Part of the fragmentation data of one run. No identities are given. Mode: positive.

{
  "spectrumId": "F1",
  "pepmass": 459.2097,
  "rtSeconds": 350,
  "peaks": [[149.0954,100],[311.1490,28],[167.1060,18],[150.0986,13],[293.1405,10],[93.0711,6],[121.1012,5],[312.1529,5],[127.0360,2],[85.0304,2],[168.1079,2],[111.0465,2],[97.0278,2],[113.0617,2],[109.0304,2],[145.0535,1],[93.0344,1],[174.9632,1],[294.1537,1],[81.0315,1],[416.9602,1],[295.1456,1],[79.0566,1]]
}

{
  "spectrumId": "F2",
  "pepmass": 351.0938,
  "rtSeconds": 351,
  "peaks": [[177.0547,100],[145.0269,37],[178.0565,17],[95.0471,8],[146.0288,6],[149.0583,5],[117.0368,5]]
}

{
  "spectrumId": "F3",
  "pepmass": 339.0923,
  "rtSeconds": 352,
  "peaks": [[177.0535,100],[145.0273,27],[178.0602,17],[117.0344,9],[85.0279,8],[81.0301,8],[146.0463,7],[69.0295,7],[129.0679,7],[149.0571,7],[105.0649,5]]
}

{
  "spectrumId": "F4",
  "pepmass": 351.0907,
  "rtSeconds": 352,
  "peaks": [[177.0525,100],[145.0268,44],[178.0554,21],[146.0329,7],[155.0493,5],[179.0561,5],[97.0284,5],[89.0411,5],[117.0399,4],[71.0522,4]]
}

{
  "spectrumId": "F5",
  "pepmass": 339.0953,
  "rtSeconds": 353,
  "peaks": [[177.0544,100],[145.0272,32],[178.0596,13],[81.0321,13],[85.0271,6],[248.9476,6],[146.0306,6],[163.0348,5],[147.0420,5],[127.0391,5],[129.0587,4]]
}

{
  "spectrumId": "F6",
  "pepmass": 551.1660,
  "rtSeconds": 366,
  "peaks": [[177.0545,100],[303.0476,16],[339.1046,13],[321.1028,8],[178.0601,8],[127.0389,6],[159.0327,5],[149.0529,4],[169.1214,4],[195.0659,4]]
}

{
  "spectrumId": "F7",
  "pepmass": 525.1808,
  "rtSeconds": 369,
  "peaks": [[177.0548,100],[151.0748,24],[339.1039,16],[178.0572,10],[340.1045,5],[133.0651,4],[321.0962,4],[322.1593,3],[195.0646,3],[357.1087,3],[145.0305,3],[149.1020,3],[121.0990,2],[177.1584,2]]
}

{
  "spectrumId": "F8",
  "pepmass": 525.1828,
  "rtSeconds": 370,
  "peaks": [[177.0551,100],[151.0745,30],[339.1048,21],[178.0552,14],[123.0816,7],[195.0679,6],[321.0999,4],[340.1153,4],[149.0923,4],[145.0452,3],[152.0805,2],[341.1099,2],[196.0824,2],[251.1199,2],[133.0636,2],[340.2801,2],[95.0903,2],[127.0840,2],[133.1212,1],[473.2227,1]]
}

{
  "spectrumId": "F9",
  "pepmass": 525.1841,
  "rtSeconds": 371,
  "peaks": [[177.0546,100],[151.0753,31],[339.1086,16],[178.0585,9],[321.1001,5],[123.0794,4],[195.0631,4],[340.1096,3],[152.0773,3],[179.0575,2],[133.0661,2],[341.1558,2],[340.1659,2],[151.1244,1],[357.1096,1],[357.1704,1],[281.1131,1],[121.1039,1],[259.2284,1],[124.0899,1]]
}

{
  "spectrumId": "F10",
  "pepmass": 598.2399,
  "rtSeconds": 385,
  "peaks": [[167.0693,100],[217.0862,48],[189.0907,38],[235.1022,16],[168.0722,14],[168.1004,10],[161.1270,7],[205.0843,7],[173.0481,7],[139.0802,7],[190.0898,6],[305.0963,6],[208.1084,6],[337.1417,6],[383.1519,6],[235.2068,5],[399.2847,5],[298.1383,5],[355.1508,5],[191.1083,5],[265.1124,5]]
}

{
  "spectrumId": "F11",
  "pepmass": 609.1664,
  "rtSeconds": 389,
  "peaks": [[301.0736,100],[463.1170,54],[464.1255,18],[302.0720,14],[309.0955,14],[463.2163,9],[163.0443,8],[147.0447,7],[304.0817,5],[167.0742,5],[71.0475,5],[464.2844,4]]
}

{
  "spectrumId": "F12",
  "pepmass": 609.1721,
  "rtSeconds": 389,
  "peaks": [[301.0695,100],[463.1181,83],[464.1273,13],[302.0748,13],[129.0562,12],[163.0359,10],[85.0262,9],[137.0585,7],[325.1379,6],[311.1527,6],[175.0725,5],[71.0573,5]]
}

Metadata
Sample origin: Eremophila stenophylla
Mass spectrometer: micrOTOF-Q II
Study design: Leaf extracts of 291 species and subspecies of the plant tribe Myoporeae, mainly Eremophila, were profiled by untargeted LC-MS/MS to build a molecular network of chemical diversity. Samples are grouped by phylogenetic clade, leaf traits, pollination, distribution and traditional use. Pooled QC samples are included.
This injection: phylogenetic clade: h3; setting: eremean; material: leaf extract
Data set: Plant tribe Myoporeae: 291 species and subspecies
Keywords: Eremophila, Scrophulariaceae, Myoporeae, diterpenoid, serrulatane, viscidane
